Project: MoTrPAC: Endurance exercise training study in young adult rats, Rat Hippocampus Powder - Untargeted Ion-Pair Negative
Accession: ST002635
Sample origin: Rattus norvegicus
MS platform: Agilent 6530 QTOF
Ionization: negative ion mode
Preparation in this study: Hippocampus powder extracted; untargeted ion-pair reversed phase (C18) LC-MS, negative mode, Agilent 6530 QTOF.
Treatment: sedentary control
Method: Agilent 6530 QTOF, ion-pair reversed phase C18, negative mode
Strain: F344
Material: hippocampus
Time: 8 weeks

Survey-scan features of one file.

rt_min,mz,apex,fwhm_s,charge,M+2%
14.11,1067.051,1.7e3,16,-,-
14.11,1075.051,1.7e3,16,-,-
14.11,1053.051,1.7e3,18,-,-
14.11,1164.072,1.4e3,9,-,-
14.11,977.052,1.3e3,12,-,-
14.11,494.332,1.3e3,11,-,-
14.12,1025.015,1.3e3,7,-,-
14.12,1058.026,1.3e3,6,-,-
14.14,1165.053,2.3e3,12,-,-
14.14,1137.053,2.2e3,16,-,-
14.14,1143.056,2.1e3,18,-,-
14.14,1131.050,2.0e3,18,-,-
14.14,1195.054,1.8e3,14,-,-
14.14,1013.045,1.8e3,10,-,-
14.14,1077.054,1.6e3,20,-,-
14.14,1015.024,1.5e3,10,-,-
14.14,1105.046,1.5e3,18,-,-
14.14,985.030,1.4e3,24,-,-
14.14,1108.066,1.4e3,14,-,-
14.14,951.032,1.3e3,11,-,-
14.14,1045.042,1.3e3,12,-,-
14.15,1093.018,2.1e3,6,-,-
14.15,1082.033,1.5e3,9,-,-
14.17,1027.023,1.4e3,8,-,-
14.17,1018.020,1.3e3,8,-,-
14.19,572.310,2.9e3,15,-,-
14.19,1040.041,2.5e3,19,1,-
14.19,1159.052,2.2e3,17,-,-
14.19,1117.050,2.1e3,21,1,87
14.19,1145.061,2.1e3,18,-,-
14.19,1101.050,2.1e3,18,1,97
14.19,1071.041,2.1e3,19,-,-
14.19,1121.053,2.0e3,15,-,-
14.19,1079.047,2.0e3,20,-,-
14.19,1061.040,2.0e3,17,-,-
14.19,544.281,2.0e3,12,-,-
14.19,1197.060,2.0e3,20,-,-
14.19,1091.045,1.9e3,22,-,-
14.19,1111.052,1.8e3,11,-,-
14.19,1189.058,1.8e3,20,-,-
14.19,982.025,1.7e3,30,-,-
14.19,1052.057,1.7e3,7,-,-
14.19,1058.054,1.7e3,7,-,-
14.19,1043.044,1.6e3,18,-,-
14.19,1134.063,1.5e3,13,-,-
14.19,1035.044,1.4e3,11,-,-
14.19,546.263,1.3e3,24,-,-
14.20,484.278,3.0e3,18,1,-
14.20,953.046,2.6e3,73,-,-
14.20,1183.056,2.2e3,19,-,-
14.20,1167.052,2.2e3,21,-,-
14.20,1161.059,2.0e3,18,-,-
14.20,1169.057,2.0e3,19,-,-
14.20,1136.071,2.0e3,14,-,-
14.20,1063.048,1.9e3,21,1,-
14.20,1171.057,1.9e3,27,-,-
14.20,1097.050,1.9e3,15,-,-
14.20,1181.057,1.9e3,20,1,-
14.20,1153.056,1.8e3,6,1,-
14.20,1107.051,1.8e3,16,-,-
14.20,1177.054,1.8e3,20,-,-
14.20,407.266,1.8e3,18,-,-
14.20,1150.060,1.8e3,7,1,-
14.20,1021.038,1.6e3,8,-,-
14.20,1017.047,1.5e3,17,-,-
14.20,1068.060,1.5e3,15,-,-
14.20,1051.038,1.5e3,14,-,-
14.20,1008.051,1.5e3,8,-,-
14.20,143.991,1.4e3,20,-,-
14.20,1100.066,1.4e3,16,-,-
14.20,510.289,1.4e3,6,-,-
14.20,1048.060,1.3e3,16,-,-
14.20,1033.046,1.3e3,26,-,-
14.20,948.039,1.3e3,10,-,-
14.20,399.322,1.2e3,8,-,-
14.22,1156.048,1.7e3,6,-,-
14.22,1078.057,1.6e3,6,-,-
14.25,1132.022,2.2e3,29,-,-
14.25,1189.016,1.9e3,18,-,-
14.25,1047.007,1.9e3,16,-,-
14.25,1022.015,1.8e3,17,-,-
14.27,571.831,3.5e3,6,-,-
14.27,1168.022,2.4e3,25,-,-
14.27,1077.004,2.1e3,21,-,-
14.27,1114.998,2.1e3,7,-,-
14.27,1137.017,2.1e3,8,-,-
14.27,1120.024,2.0e3,6,-,-
14.27,1072.014,1.9e3,24,-,-
14.27,1193.023,1.9e3,16,-,-
14.27,1056.013,1.9e3,26,-,-
14.27,1159.017,1.9e3,18,-,-
14.27,1150.999,1.9e3,9,-,-
14.27,1088.999,1.9e3,5,-,-
14.27,1109.008,1.8e3,14,-,-
14.27,1067.015,1.8e3,15,-,-
14.27,469.011,1.8e3,6,-,-
14.27,997.011,1.7e3,11,-,-
14.27,1030.999,1.6e3,22,-,-
14.27,1022.999,1.5e3,15,-,-
14.27,640.378,1.5e3,6,-,-
14.27,991.001,1.4e3,13,-,-
14.29,1146.031,1.8e3,12,1,-
14.29,1176.049,1.8e3,15,-,-
14.29,1026.078,1.5e3,7,-,-
14.29,976.035,1.2e3,20,-,-
14.30,1062.006,2.2e3,32,-,-
14.30,1167.004,2.1e3,16,-,-
14.30,1185.013,2.1e3,18,-,-
14.30,1100.016,1.9e3,12,-,-
14.30,1051.001,1.9e3,16,-,-
14.30,986.007,1.7e3,27,1,-
14.30,1087.011,1.7e3,9,-,-
14.30,968.005,1.6e3,21,-,-
14.30,955.996,1.5e3,10,-,-
14.30,1192.038,1.5e3,5,-,-
14.32,1098.020,2.1e3,17,-,-
14.32,1030.017,2.0e3,17,-,-
14.32,1122.027,2.0e3,29,-,-
14.32,1194.024,2.0e3,8,-,-
14.32,1156.019,1.9e3,25,-,-
14.32,1133.014,1.8e3,5,-,-
14.32,1139.013,1.8e3,5,-,-
14.32,1108.034,1.7e3,10,-,-
14.32,112.982,1.7e3,15,-,-
14.32,970.014,1.4e3,8,-,-
14.32,960.008,1.4e3,16,-,-
14.32,942.009,1.2e3,10,-,-
14.32,1009.007,1.2e3,8,-,-
14.34,1029.918,3.1e3,8,-,-
14.34,467.275,3.0e3,12,-,-
14.34,1038.034,2.4e3,19,-,-
14.34,1058.015,2.2e3,13,-,-
14.34,1114.893,2.2e3,10,-,-
14.34,1169.019,2.2e3,17,1,-
14.34,1163.018,1.9e3,17,-,-
14.34,1060.009,1.9e3,26,1,-
14.34,1173.016,1.9e3,8,-,-
14.34,1074.026,1.8e3,6,-,-
14.34,485.266,1.8e3,16,-,-
14.34,1082.027,1.8e3,8,1,-
14.34,1073.007,1.8e3,17,-,-
14.34,1079.013,1.6e3,12,-,-
14.34,1070.996,1.6e3,13,-,-
14.34,1014.012,1.6e3,15,-,-
14.34,1025.035,1.5e3,10,-,-
14.34,938.998,1.5e3,28,-,-
14.34,1024.006,1.5e3,25,-,-
14.34,956.987,1.3e3,16,-,-
14.34,933.006,1.1e3,8,-,-
14.35,774.993,5.5e3,8,1,-
14.35,859.969,4.3e3,9,-,-
14.35,1069.007,2.2e3,18,-,-
14.35,1129.016,2.1e3,16,-,-
14.35,1105.009,2.1e3,25,-,-
14.35,659.449,2.0e3,4,-,-
14.35,1063.006,2.0e3,17,-,-
14.35,1080.016,1.9e3,15,-,-
14.35,1187.017,1.9e3,20,1,-
14.35,1004.995,1.8e3,18,-,-
14.35,1102.024,1.8e3,8,-,-
14.35,1135.008,1.7e3,15,1,-
14.35,1153.013,1.7e3,12,-,-
14.35,958.006,1.6e3,17,-,-
14.35,1075.010,1.5e3,18,-,-
14.35,920.005,1.3e3,29,-,-
14.35,944.014,1.2e3,21,-,-
14.37,432.117,4.8e3,5,-,-
14.37,328.134,4.0e3,6,-,-
14.37,1063.119,3.7e3,6,-,-
14.37,1011.349,3.5e3,5,-,-
14.37,673.400,3.4e3,6,1,-
14.37,514.116,3.3e3,6,-,-
14.37,517.091,2.9e3,6,-,-
14.37,511.143,2.5e3,6,-,-
14.37,1096.322,2.5e3,5,-,-
14.37,1175.015,2.2e3,17,-,-
14.37,599.091,2.2e3,7,-,-
14.37,750.386,2.1e3,6,-,-
14.37,1155.015,2.0e3,12,-,-
14.37,1142.026,2.0e3,30,-,-
14.37,725.221,1.9e3,5,-,-
14.37,519.296,1.8e3,6,-,-
14.37,596.116,1.8e3,5,-,-
14.37,96.958,1.7e3,7,-,-
14.37,1018.016,1.7e3,20,-,-
14.37,1107.010,1.7e3,16,-,-
14.37,391.280,1.7e3,9,-,-
14.37,471.992,1.7e3,22,-,-
14.37,1065.017,1.6e3,10,-,-
14.37,1012.019,1.6e3,12,-,-
14.37,936.019,1.6e3,10,-,-
14.37,1008.015,1.6e3,17,-,-
14.37,555.388,1.6e3,6,-,-
14.37,975.003,1.2e3,10,-,-
14.39,563.291,4.9e3,5,1,-
14.39,764.494,4.7e3,6,-,-
14.39,585.274,4.2e3,6,-,-
14.39,670.247,4.0e3,6,-,-
14.39,598.292,3.3e3,6,1,-
14.39,748.498,3.3e3,5,-,-
